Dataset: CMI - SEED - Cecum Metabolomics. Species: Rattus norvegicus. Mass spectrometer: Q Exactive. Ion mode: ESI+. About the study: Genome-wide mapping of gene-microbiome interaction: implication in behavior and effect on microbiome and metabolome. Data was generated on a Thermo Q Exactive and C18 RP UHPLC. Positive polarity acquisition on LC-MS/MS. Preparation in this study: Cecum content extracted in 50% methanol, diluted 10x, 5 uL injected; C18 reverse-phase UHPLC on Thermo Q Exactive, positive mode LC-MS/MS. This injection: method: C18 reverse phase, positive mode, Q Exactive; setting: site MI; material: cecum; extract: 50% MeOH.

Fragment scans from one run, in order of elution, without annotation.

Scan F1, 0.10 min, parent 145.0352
122.0191|100 84.9597|16 121.9659|10 97.0077|7

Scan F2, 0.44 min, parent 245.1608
100.0754|100 84.0809|74 70.0654|73 132.0654|50 158.0924|45 116.0706|41 186.1124|39 86.0964|38 101.0596|30 118.0862|29

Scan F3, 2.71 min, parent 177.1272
177.1255|100 121.1010|51 107.0854|49 135.1166|27 119.0489|27 93.0701|15 133.1008|15 134.0962|14 95.0855|14 91.0541|12

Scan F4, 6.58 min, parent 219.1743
219.1716|100 57.0705|8 162.1240|7 136.9646|6 189.0289|6 123.0804|6

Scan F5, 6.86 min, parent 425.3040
425.3004|100 217.1591|12 175.1512|10 175.1120|9 109.1010|9 327.0633|8 105.9693|7 246.2291|7 56.9715|6 65.0217|6

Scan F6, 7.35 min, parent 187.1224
187.1226|100 88.0217|26 122.9649|20

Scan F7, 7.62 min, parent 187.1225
187.1227|100 88.0215|22 122.9644|9 178.1319|4 83.0853|3

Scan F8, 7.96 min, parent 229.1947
229.1948|100 148.0863|10

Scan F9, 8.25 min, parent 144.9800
121.9659|100 62.9293|20 103.9554|13

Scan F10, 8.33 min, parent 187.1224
187.1227|100 88.0214|12 122.9641|9 83.0851|4 57.0504|2 55.8968|2

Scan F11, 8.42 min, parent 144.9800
121.9660|100 62.9294|20 103.9554|13

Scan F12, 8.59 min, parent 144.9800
121.9660|100 62.9294|21 103.9554|12

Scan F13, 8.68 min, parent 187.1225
187.1225|100 88.0216|11 122.9642|3 145.9794|2 50.9112|1

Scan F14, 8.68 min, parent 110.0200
87.0040|100 77.9989|12 96.0092|10 69.0449|8 88.0039|5

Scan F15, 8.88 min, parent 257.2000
257.2004|100 87.9771|11 153.4586|6 134.3696|5 52.9539|5 62.4584|5

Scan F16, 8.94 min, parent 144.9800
121.9660|100 62.9294|18 103.9554|11

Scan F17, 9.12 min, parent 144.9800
121.9660|100 62.9294|20 103.9554|11

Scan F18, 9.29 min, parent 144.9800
121.9660|100 62.9294|17 103.9554|11

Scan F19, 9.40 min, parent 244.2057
244.2067|100 65.0312|6

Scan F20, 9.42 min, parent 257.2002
257.2011|100 173.9878|7 209.7583|5 87.9772|4

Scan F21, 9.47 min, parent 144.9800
121.9660|100 62.9294|19 103.9555|14

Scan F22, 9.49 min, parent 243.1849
243.1852|100 167.1575|4 54.0826|4 90.0690|3 72.9701|3

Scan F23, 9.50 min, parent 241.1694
241.1696|100 55.0469|3

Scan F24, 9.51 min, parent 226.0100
91.0540|100 118.0892|97 56.9665|92 224.1173|92

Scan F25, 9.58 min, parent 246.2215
246.2220|100 204.2300|6

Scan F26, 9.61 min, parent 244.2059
244.2070|100 115.8518|6 66.0315|6

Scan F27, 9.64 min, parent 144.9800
121.9660|100 62.9294|18 103.9555|14 144.9820|5 120.9647|4

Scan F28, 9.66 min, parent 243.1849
243.1852|100 187.9188|5 99.6569|4 97.5278|4 55.5411|4 96.7183|4 51.7619|3

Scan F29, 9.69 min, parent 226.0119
69.0779|100 211.0151|94 69.0700|90 55.0547|85 67.0629|80

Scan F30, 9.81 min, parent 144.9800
121.9660|100 62.9294|17 103.9555|13
